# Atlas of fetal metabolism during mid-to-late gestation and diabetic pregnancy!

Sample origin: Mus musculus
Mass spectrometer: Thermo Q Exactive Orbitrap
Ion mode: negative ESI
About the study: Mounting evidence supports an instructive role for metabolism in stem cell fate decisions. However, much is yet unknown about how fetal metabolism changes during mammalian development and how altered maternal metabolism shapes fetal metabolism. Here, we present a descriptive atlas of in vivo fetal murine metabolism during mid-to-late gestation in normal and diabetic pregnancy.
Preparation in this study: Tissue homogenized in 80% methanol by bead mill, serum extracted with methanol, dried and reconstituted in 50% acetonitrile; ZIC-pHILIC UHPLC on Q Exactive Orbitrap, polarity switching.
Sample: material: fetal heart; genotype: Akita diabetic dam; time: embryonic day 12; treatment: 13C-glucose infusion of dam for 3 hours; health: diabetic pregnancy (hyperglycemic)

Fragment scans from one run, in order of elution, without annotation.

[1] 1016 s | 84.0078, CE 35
# +++ 40-100%
67.5776; 69.2534; 70.2583

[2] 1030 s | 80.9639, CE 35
# +++ 40-100%
80.9639
# + 0-10%
59.4543

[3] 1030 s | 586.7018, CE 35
# +++ 40-100%
52.0535; 60.9918; 176.0918; 221.0639; 310.8442; 364.1443; 435.8032; 441.9247

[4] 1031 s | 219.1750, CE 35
# +++ 40-100%
219.1749
# + 0-10%
219.0776; 219.1293; 219.2101; 219.2593

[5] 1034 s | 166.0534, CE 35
# +++ 40-100%
166.0533
# ++ 10-40%
79.9560
# + 0-10%
80.9637; 122.0317

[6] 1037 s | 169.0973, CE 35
# +++ 40-100%
169.0973
# ++ 10-40%
125.0961
# + 0-10%
71.0123; 72.0819

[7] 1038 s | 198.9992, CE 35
# +++ 40-100%
128.9957
# ++ 10-40%
58.9925; 60.9918; 68.9944; 146.9864
# + 0-10%
90.9701; 130.9913; 154.9141; 154.9588

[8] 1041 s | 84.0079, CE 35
# +++ 40-100%
54.8565; 56.1539; 70.3580

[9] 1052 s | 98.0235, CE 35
# +++ 40-100%
98.0234
# + 0-10%
57.3103; 91.2444

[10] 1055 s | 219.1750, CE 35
# +++ 40-100%
219.1749
# + 0-10%
219.0923; 219.1324; 219.2691

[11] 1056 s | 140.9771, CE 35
# +++ 40-100%
74.9925
# + 0-10%
56.9944; 122.9665

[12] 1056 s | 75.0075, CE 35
# +++ 40-100%
75.0074
# + 0-10%
65.4308; 72.9919

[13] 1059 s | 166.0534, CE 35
# +++ 40-100%
166.0533
# ++ 10-40%
79.9560
# + 0-10%
80.9638

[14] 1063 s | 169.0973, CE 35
# +++ 40-100%
169.0975
# ++ 10-40%
94.9916; 125.0959; 150.9368
# + 0-10%
71.0125; 141.9141; 149.0662

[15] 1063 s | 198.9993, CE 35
# +++ 40-100%
128.9956
# ++ 10-40%
58.9926; 68.9944; 146.9865; 154.9587
# + 0-10%
90.9698; 176.9418

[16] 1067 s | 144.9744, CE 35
# +++ 40-100%
56.9945
# ++ 10-40%
60.9918; 100.9845
# + 0-10%
83.0492; 99.0414; 101.0597

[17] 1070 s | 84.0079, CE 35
# +++ 40-100%
51.4765; 54.1625; 55.2642; 58.7474; 58.9534; 59.4478; 65.0833; 71.0972

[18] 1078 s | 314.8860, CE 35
# +++ 40-100%
296.8743; 314.8859
# + 0-10%
239.9637; 274.8919; 288.9032

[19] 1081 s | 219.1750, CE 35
# +++ 40-100%
219.1749
# + 0-10%
219.0895; 219.1288; 219.2106; 219.2487; 219.2720

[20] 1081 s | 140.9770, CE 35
# +++ 40-100%
74.9924
# + 0-10%
56.9945

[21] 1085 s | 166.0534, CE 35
# +++ 40-100%
166.0532
# ++ 10-40%
79.9559
# + 0-10%
80.9639; 122.0316

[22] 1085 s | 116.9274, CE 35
# +++ 40-100%
60.9918; 116.9272
# ++ 10-40%
72.9684; 73.0281; 99.9245
# + 0-10%
59.0126; 74.9924; 90.9701; 99.0075

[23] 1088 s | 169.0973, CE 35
# +++ 40-100%
169.0972
# ++ 10-40%
94.9915; 125.0959
# + 0-10%
91.9090; 92.0214

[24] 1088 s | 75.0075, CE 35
# +++ 40-100%
75.0074
# + 0-10%
63.1015; 72.9917; 73.0279; 73.0937

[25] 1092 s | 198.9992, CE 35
# +++ 40-100%
128.9956
# ++ 10-40%
58.9926; 68.9944; 146.9866; 154.9587
# + 0-10%
78.9578; 90.9702; 128.9560; 130.9915

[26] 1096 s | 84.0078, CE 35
# +++ 40-100%
57.1514; 76.3606

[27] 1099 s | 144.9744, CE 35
# +++ 40-100%
56.9945
# ++ 10-40%
60.9918; 100.9845
# + 0-10%
60.0266; 71.0485; 83.0490; 99.0414; 101.0594; 125.9986

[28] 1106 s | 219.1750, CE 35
# +++ 40-100%
219.1749
# + 0-10%
219.0791; 219.1405; 219.2592

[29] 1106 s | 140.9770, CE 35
# +++ 40-100%
74.9925
# + 0-10%
56.9944

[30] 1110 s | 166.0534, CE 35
# +++ 40-100%
166.0533
# ++ 10-40%
79.9560
# + 0-10%
80.9638; 122.0318

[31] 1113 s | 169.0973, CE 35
# +++ 40-100%
169.0973
# ++ 10-40%
94.9917; 125.0960
# + 0-10%
71.0127; 80.0356; 150.9371

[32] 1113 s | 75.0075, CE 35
# +++ 40-100%
75.0075
# + 0-10%
52.2829; 63.5795; 69.4027; 72.9916

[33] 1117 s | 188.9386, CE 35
# +++ 40-100%
56.9945; 188.9385
# ++ 10-40%
114.9637; 148.9608
# + 0-10%
54.9429; 59.9840; 70.9780; 74.9921; 78.9417; 162.9591

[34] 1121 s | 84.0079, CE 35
# +++ 40-100%
62.1920; 69.5204; 72.4760

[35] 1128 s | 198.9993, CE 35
# +++ 40-100%
128.9957
# ++ 10-40%
58.9925; 68.9945; 146.9865; 154.9589
# + 0-10%
78.9578; 90.9700; 130.9912; 180.9549

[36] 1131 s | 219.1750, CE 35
# +++ 40-100%
219.1750
# + 0-10%
219.0789; 219.1011; 219.1306; 219.2092; 219.2589

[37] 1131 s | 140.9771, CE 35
# +++ 40-100%
74.9925
# + 0-10%
56.9944

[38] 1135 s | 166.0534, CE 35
# +++ 40-100%
166.0532
# ++ 10-40%
79.9560
# + 0-10%
80.9639

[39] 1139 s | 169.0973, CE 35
# +++ 40-100%
169.0970
# ++ 10-40%
94.9917; 125.0960
# + 0-10%
71.0124

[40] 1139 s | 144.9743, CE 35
# +++ 40-100%
56.9945
# ++ 10-40%
60.9917; 100.9843
# + 0-10%
62.9648; 63.0154; 83.0488; 99.0794; 101.0595; 140.8857

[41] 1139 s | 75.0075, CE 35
# +++ 40-100%
75.0074
# + 0-10%
52.0617; 53.8743; 54.4620; 68.6639; 72.9917; 73.0281; 73.2361

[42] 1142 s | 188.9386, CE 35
# +++ 40-100%
56.9945; 188.9386
# ++ 10-40%
59.9839; 114.9637; 148.9610
# + 0-10%
74.9926; 99.0409; 116.1402; 162.9586

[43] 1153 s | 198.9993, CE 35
# +++ 40-100%
128.9957
# ++ 10-40%
58.9926; 68.9944; 146.9864; 154.9589
# + 0-10%
78.9577; 172.9761; 176.9410

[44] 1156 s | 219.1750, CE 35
# +++ 40-100%
219.1750
# + 0-10%
219.0906; 219.2109; 219.2165; 219.2478; 219.2708

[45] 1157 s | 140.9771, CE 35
# +++ 40-100%
74.9925
# + 0-10%
56.9944

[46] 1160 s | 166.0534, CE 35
# +++ 40-100%
166.0533
# ++ 10-40%
79.9560
# + 0-10%
80.9638

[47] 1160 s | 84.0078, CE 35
# +++ 40-100%
50.8909; 69.7965; 80.6992; 81.6879; 81.9786

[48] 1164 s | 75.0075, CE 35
# +++ 40-100%
75.0074
# + 0-10%
50.7918; 58.3160; 66.0347; 66.4876; 72.9919; 73.0286

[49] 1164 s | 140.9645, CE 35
# +++ 40-100%
74.9925
# + 0-10%
56.9946; 140.9647

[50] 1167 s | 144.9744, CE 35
# +++ 40-100%
56.9945
# ++ 10-40%
60.9917; 100.9845; 101.0592
# + 0-10%
71.0488; 83.0489; 99.0416

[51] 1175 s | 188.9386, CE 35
# +++ 40-100%
56.9945; 188.9385
# ++ 10-40%
114.9632; 148.9609
# + 0-10%
59.9838; 84.0759; 136.1048; 162.9596; 166.9083; 174.9400

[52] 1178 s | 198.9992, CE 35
# +++ 40-100%
128.9957
# ++ 10-40%
58.9925; 68.9944; 146.9863; 154.9589
# + 0-10%
78.9580; 90.9702; 172.9761; 176.9414

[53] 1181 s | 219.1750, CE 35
# +++ 40-100%
219.1750
# + 0-10%
219.0951; 219.1291; 219.2105; 219.2675

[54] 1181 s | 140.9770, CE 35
# +++ 40-100%
74.9925
# + 0-10%
56.9944

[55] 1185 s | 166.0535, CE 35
# +++ 40-100%
166.0533
# ++ 10-40%
79.9560
# + 0-10%
80.9639

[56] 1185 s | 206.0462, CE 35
# +++ 40-100%
166.0534
# + 0-10%
79.9563

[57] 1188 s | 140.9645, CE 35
# +++ 40-100%
74.9925
# + 0-10%
117.0397; 140.9642

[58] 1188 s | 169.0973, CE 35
# +++ 40-100%
169.0971
# ++ 10-40%
94.9916; 125.0958
# + 0-10%
71.0123; 84.9078; 97.8795

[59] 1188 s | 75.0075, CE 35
# +++ 40-100%
75.0074
# + 0-10%
53.1856; 59.1732; 59.2210; 69.8157; 72.9918; 73.0280

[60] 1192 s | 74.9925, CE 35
# +++ 40-100%
74.9925
# ++ 10-40%
72.9918
# + 0-10%
53.7885; 54.4665; 55.4133; 60.2158; 69.6039; 70.6122

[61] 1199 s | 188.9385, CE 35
# +++ 40-100%
56.9945; 188.9385
# ++ 10-40%
114.9636; 148.9609
# + 0-10%
59.9839; 74.9924; 162.9587

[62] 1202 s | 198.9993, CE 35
# +++ 40-100%
128.9957
# ++ 10-40%
58.9926; 68.9944; 146.9865; 154.9588
# + 0-10%
78.9575; 90.9701; 130.9917; 176.9413; 180.9557

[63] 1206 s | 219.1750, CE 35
# +++ 40-100%
219.1750
# + 0-10%
219.0872; 219.1327; 219.2207

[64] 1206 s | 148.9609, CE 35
# +++ 40-100%
74.9926; 148.9609
# ++ 10-40%
59.0126
# + 0-10%
117.9764

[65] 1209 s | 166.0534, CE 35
# +++ 40-100%
166.0533
# ++ 10-40%
79.9560
# + 0-10%
79.9354; 80.9639

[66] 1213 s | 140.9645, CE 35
# +++ 40-100%
74.9925
# + 0-10%
56.9944; 140.9646

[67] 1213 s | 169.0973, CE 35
# +++ 40-100%
169.0973
# ++ 10-40%
71.0125; 94.9918; 125.0964; 150.9371
# + 0-10%
56.9501

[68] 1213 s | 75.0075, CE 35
# +++ 40-100%
75.0075
# + 0-10%
61.7386; 66.2679; 66.3832; 72.9917; 73.0280

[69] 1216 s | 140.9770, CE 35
# +++ 40-100%
74.9925
# + 0-10%
56.9944

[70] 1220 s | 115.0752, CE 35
# +++ 40-100%
71.0125; 115.0753
# ++ 10-40%
68.9944; 71.0488; 74.9925

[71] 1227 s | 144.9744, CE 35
# +++ 40-100%
56.9945
# ++ 10-40%
60.9917; 100.9842; 101.0594
# + 0-10%
50.9491; 83.0489; 106.9557

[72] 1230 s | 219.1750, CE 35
# +++ 40-100%
219.1750
# + 0-10%
78.9578

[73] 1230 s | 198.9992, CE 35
# +++ 40-100%
128.9957
# ++ 10-40%
58.9925; 68.9944; 146.9865; 154.9589
# + 0-10%
78.9576; 90.9700; 172.9765

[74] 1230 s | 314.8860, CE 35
# +++ 40-100%
296.8748; 314.8843
# ++ 10-40%
274.8935
# + 0-10%
288.9034

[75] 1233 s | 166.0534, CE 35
# +++ 40-100%
166.0533
# ++ 10-40%
79.9560
# + 0-10%
80.9638

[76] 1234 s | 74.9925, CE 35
# +++ 40-100%
74.9925
# + 0-10%
50.4802; 55.3504; 55.7103; 60.4196; 63.4314; 63.9234

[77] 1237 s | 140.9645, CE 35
# +++ 40-100%
74.9925
# + 0-10%
56.9946

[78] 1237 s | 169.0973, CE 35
# +++ 40-100%
169.0972
# ++ 10-40%
94.9918; 125.0956; 150.9372
# + 0-10%
71.0124; 78.9236; 89.9468

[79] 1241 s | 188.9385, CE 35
# +++ 40-100%
56.9945; 148.9607; 188.9385
# ++ 10-40%
59.9840; 114.9639
# + 0-10%
66.0502; 102.0126; 162.9586

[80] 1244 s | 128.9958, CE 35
# +++ 40-100%
58.9926; 68.9944; 128.9957
# + 0-10%
57.9418; 85.0282; 91.9962; 97.0483; 111.0439

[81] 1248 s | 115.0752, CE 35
# +++ 40-100%
71.0126; 115.0753
# ++ 10-40%
68.9943; 71.0489; 74.9923
# + 0-10%
50.9895; 59.0124; 66.9635; 78.0923

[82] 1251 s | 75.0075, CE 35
# +++ 40-100%
75.0075
# + 0-10%
52.0755; 56.9436; 64.0200; 64.4036; 72.9919

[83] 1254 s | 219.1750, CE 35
# +++ 40-100%
219.1750
# + 0-10%
219.0770; 219.1008; 219.1394; 219.2209; 219.2597

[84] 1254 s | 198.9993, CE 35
# +++ 40-100%
128.9957
# ++ 10-40%
58.9926; 68.9944; 146.9866; 154.9586
# + 0-10%
78.9576; 90.9701; 130.9913; 176.9412

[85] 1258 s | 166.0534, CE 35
# +++ 40-100%
166.0533
# ++ 10-40%
79.9560
# + 0-10%
80.9639; 122.0314

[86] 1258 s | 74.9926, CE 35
# +++ 40-100%
74.9925
# + 0-10%
50.3925; 55.2819; 56.7803; 65.9967; 68.8694; 72.9918; 73.0282

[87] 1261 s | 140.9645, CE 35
# +++ 40-100%
74.9925
# + 0-10%
56.9945; 140.9646

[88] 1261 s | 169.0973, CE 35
# +++ 40-100%
169.0973
# ++ 10-40%
94.9917; 125.0963; 150.9373
# + 0-10%
56.9738; 127.1537

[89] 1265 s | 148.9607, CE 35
# +++ 40-100%
74.9925; 148.9609
# + 0-10%
118.1324

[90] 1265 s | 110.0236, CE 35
# +++ 40-100%
71.9766; 72.2249; 72.3603; 94.0697

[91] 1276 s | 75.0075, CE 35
# +++ 40-100%
75.0074
# + 0-10%
52.7952; 55.6522; 64.7943; 72.9916
